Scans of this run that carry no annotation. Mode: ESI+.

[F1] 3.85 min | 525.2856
525.288:100 523.317:5 523.262:6 332.804:5

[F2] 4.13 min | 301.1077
301.108:100 299.092:3 291.088:2 281.109:3 274.885:3 273.114:5 272.080:10 258.253:3 257.250:4 257.095:4 240.998:2 233.095:2 232.088:11 231.082:3 222.982:2 217.078:2 205.135:3 204.058:2 177.059:2 175.968:3 174.987:2 165.088:2 163.019:3 135.084:3 123.968:3 123.040:3

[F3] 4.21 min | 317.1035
317.104:100 302.088:4 300.090:5 292.914:6 289.116:7 276.867:7 272.086:9 257.250:10 252.959:5 249.092:10 243.049:7 226.969:7 222.905:10 205.132:11 188.892:7 149.088:7 149.060:5

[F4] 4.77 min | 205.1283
205.130:100 188.115:13 187.114:27 184.072:17 181.026:23 164.057:20 163.962:13 163.019:78 161.097:20 150.102:24 149.093:17 145.009:31 144.005:21 139.005:21 137.097:16 136.090:49 135.081:32 134.095:24 133.099:24 123.081:12 122.071:44 121.067:16 121.012:12 110.074:19 108.016:19 107.085:14 105.067:18 102.998:12

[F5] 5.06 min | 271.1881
271.187:100 269.155:6 252.210:5 247.121:5 244.128:6 243.088:7 235.141:5 211.117:5 107.048:7

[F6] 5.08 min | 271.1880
271.188:100 269.120:5 266.251:8 260.076:9 256.229:8 251.202:9 251.080:7 249.089:6 247.117:6 243.075:6 240.112:9 236.144:8 179.099:6 166.797:8 165.071:7 159.083:7 154.994:6 153.097:5 151.110:8 148.920:8 125.068:5 121.060:8 99.083:8

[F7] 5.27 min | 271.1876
271.189:100 269.101:4 262.139:6 255.045:10 253.146:6 253.072:6 247.081:5 242.107:6 211.092:5 161.131:5 157.067:4 133.106:6 107.045:8

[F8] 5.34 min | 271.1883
271.189:100 269.224:3 269.173:2 254.041:4 251.140:3 235.129:3 209.059:2 175.104:4 138.098:3 98.034:4

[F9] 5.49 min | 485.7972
485.790:38 474.535:33 471.292:23 470.288:47 467.318:38 466.317:100 448.307:75 430.294:42 426.131:25 413.273:50 412.283:63 393.120:42 375.256:40 375.110:22 338.252:57 337.250:58 331.118:37 319.239:22 315.163:27 297.199:23 267.094:54 263.163:26 263.133:22 261.157:30 261.108:35 260.205:35 247.126:25 247.090:29 245.119:34 237.146:25 237.111:34 235.111:25 227.135:45 209.136:51 158.083:29

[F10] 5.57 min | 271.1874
271.187:100 269.204:11 269.177:11 269.151:9 256.130:6 253.135:19 252.211:12 251.157:7 244.129:12 235.133:12 225.164:6 211.095:12 187.103:6 186.101:7 185.129:6 175.155:7 175.098:7 173.100:5 163.017:6 132.959:6 129.030:8 113.985:10

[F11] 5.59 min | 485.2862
485.290:33 483.192:30 482.316:19 470.284:69 467.773:20 467.314:25 466.315:64 461.226:26 448.314:53 430.297:41 413.265:22 412.288:100 395.266:19 351.168:42 338.250:20 333.169:22 319.244:19 317.161:36 287.152:23 261.109:28 251.163:25 249.114:26 235.133:32 227.150:35 225.168:20 211.148:32 209.133:39 194.122:31 158.080:27 121.105:20

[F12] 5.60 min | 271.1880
271.189:100 269.225:4 269.171:4 264.137:5 262.141:4 261.793:4 253.142:4 253.112:3 252.202:5 249.088:4 244.135:4 237.203:4 236.141:4 235.134:12 229.076:3 226.127:4 213.131:4 211.118:5 198.936:5 175.110:5 163.079:4 147.115:3 113.062:4

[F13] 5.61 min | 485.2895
485.292:39 483.356:13 474.268:11 472.251:12 471.289:13 470.294:75 467.389:16 467.317:23 466.782:18 466.317:100 452.274:18 449.308:18 448.308:51 444.303:17 431.306:20 430.298:27 414.290:12 413.290:35 412.283:91 346.070:17 341.240:18 338.257:23 337.254:30 319.242:30 281.199:17 279.158:25 277.181:17 272.217:18 263.162:22 261.103:48 257.119:11 227.147:28 210.182:27 209.133:12 201.164:22 187.161:19

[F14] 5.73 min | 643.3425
641.354:6 640.348:6 418.227:3 371.164:4 355.147:4 351.182:5 349.157:3 338.106:3 337.107:28 336.182:4 336.155:5 335.185:28 334.174:24 333.168:100 331.186:4 331.147:5 311.188:3 295.196:5 279.092:3 277.102:8 261.085:3 256.026:4 237.117:3 235.105:3 173.021:4

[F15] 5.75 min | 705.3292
654.288:6 653.287:28 635.280:6 597.223:22 592.181:6 579.214:5 541.164:21 523.158:5 506.152:4 505.221:5 505.143:19 487.205:5 484.208:30 483.205:100 481.148:4 469.217:6 463.133:5 427.139:7 413.156:5 394.120:7 393.219:5 393.114:23 375.103:19 358.100:5 357.089:16 339.075:4 333.169:6 298.105:6 297.101:47 279.091:53 262.081:13 261.080:16 219.135:8 165.022:4 163.112:17 149.056:5

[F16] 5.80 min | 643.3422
568.225:6 533.233:4 421.173:4 419.207:4 367.154:4 365.173:3 338.111:6 337.144:4 337.103:19 336.177:5 336.076:3 335.208:10 335.178:11 334.171:28 333.168:100 332.152:4 328.074:5 311.177:5 310.138:3 297.090:4 293.174:4 277.112:4 269.101:4 261.082:6 258.083:5 237.104:3 201.190:5 159.040:5

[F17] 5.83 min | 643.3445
572.115:6 511.207:6 409.185:6 351.163:5 347.226:7 339.108:4 338.111:8 337.165:10 337.104:20 336.193:5 335.186:11 334.172:24 333.168:100 331.148:6 330.168:8 297.097:4 294.189:6 287.690:6 249.196:5 223.177:6

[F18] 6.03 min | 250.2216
250.225:100 248.233:14 248.205:37 235.174:12 235.112:18 231.183:22 231.119:17 206.094:26 193.084:12 191.162:25 191.112:15 179.074:12 171.122:12 163.110:29 162.137:14 151.113:16 149.097:41 145.060:34 142.076:18 137.092:12 136.089:20 129.073:22 128.066:14 123.077:18 121.061:12 112.079:12 106.126:20 82.050:16

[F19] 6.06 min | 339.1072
337.198:23 337.105:100 336.878:6 330.137:6 296.118:4 293.174:4 247.271:6 240.951:6 239.047:4 219.143:5 219.098:6 209.123:6 205.124:6 199.105:6 195.064:5 184.969:6 135.111:6

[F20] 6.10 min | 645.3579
643.237:2 367.141:3 357.168:2 339.157:3 339.108:3 338.109:5 337.179:5 337.105:31 336.186:14 335.183:65 334.173:21 333.168:100 331.237:2 331.151:5 317.173:2 315.105:2 295.187:3 239.123:2 220.106:2

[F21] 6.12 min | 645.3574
371.166:11 369.160:5 355.143:6 338.111:22 337.102:78 336.190:19 335.182:46 335.140:10 334.170:45 333.167:100 331.193:5 331.020:8 315.150:10 311.137:8 295.194:5 277.102:10

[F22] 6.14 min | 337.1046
337.104:100 335.293:11 335.258:4 335.184:26 319.238:3 303.232:2 299.088:2 277.145:3 253.017:2 249.148:2 237.147:3 229.089:3 223.165:3 221.157:3 219.101:3 213.070:3 206.083:4 197.082:4 187.109:3 147.087:3 57.898:4

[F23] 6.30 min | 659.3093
659.310:98 642.313:6 641.310:12 613.297:6 386.141:5 385.152:55 368.148:13 367.140:75 353.076:7 351.137:18 350.147:25 349.142:100 348.190:6 347.177:12 346.225:6 345.160:6 334.177:14 333.168:39 331.126:13 329.089:11 317.168:7 312.085:5 311.191:11 311.080:30 294.071:6 293.069:6 276.136:8 223.872:8

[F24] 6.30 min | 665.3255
665.324:12 663.240:4 646.327:6 645.322:23 429.097:4 373.150:6 371.178:7 369.143:5 357.210:4 357.152:7 356.152:21 355.150:100 354.152:4 353.286:5 353.227:7 353.150:8 353.114:5 349.146:4 348.156:5 341.177:5 337.109:4 334.166:9 333.166:22 311.185:4 311.082:4 300.092:7 299.088:25 298.091:4 297.092:5 281.075:8 271.090:4 255.127:6 243.038:6 234.137:6 149.061:7 145.098:6

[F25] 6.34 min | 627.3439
627.347:5 613.324:3 337.104:16 336.188:4 335.184:5 334.171:22 333.168:100 331.158:6 321.163:3 318.178:9 317.172:6 316.286:4 315.158:3 297.102:4 278.873:5 277.105:5 267.120:4 249.183:7 237.115:3 229.014:4 211.219:5

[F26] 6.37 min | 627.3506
625.333:5 607.195:4 571.289:5 570.123:7 367.149:5 357.172:7 351.182:7 341.128:5 338.185:5 338.103:8 337.105:38 335.180:9 334.174:13 333.167:100 319.186:10 319.146:6 318.183:8 318.146:6 317.172:14 317.137:7 317.115:7 316.155:5 315.159:14 311.257:5 277.101:5 256.790:7 149.065:6

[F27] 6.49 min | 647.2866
645.304:3 353.140:4 338.107:12 337.105:100 336.183:3 334.168:4 333.167:14 331.183:4

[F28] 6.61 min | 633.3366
633.339:8 631.334:4 615.329:7 614.342:6 613.329:8 604.252:5 557.272:4 483.179:3 468.175:4 461.268:4 437.185:5 355.168:4 340.250:4 340.161:8 339.243:3 339.157:24 339.106:9 338.107:20 337.246:5 337.105:100 335.181:7 324.088:5 307.054:3 295.192:5 283.090:4 281.098:8 268.147:4 254.111:4 222.135:7

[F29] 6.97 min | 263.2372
263.237:100 261.184:9 261.142:6 261.107:15 258.949:7 253.097:8 250.159:11 247.180:7 235.179:7 233.189:6 233.058:9 231.152:7 230.176:7 219.180:7 201.130:11 192.135:6 189.056:9 175.116:5 168.141:6 166.111:7 163.073:8 151.117:7 150.105:6 149.096:5 126.091:5 122.096:5 122.070:7 121.092:6 108.077:5

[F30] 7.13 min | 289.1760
287.283:61 287.159:62 273.222:32 257.158:40 249.140:52 247.178:33 247.127:36 247.092:34 246.154:34 231.138:46 201.057:33 190.139:48 171.085:52 165.086:36 157.070:52 151.110:55 150.102:39 123.082:100

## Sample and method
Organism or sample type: Tunicata
Acquired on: Bruker Maxis qTOF
Preparation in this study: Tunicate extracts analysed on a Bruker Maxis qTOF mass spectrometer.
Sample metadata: method: Bruker Maxis qTOF; material: tunicate extract; setting: South Africa marine collection
Dataset: South African Tunicate Collection
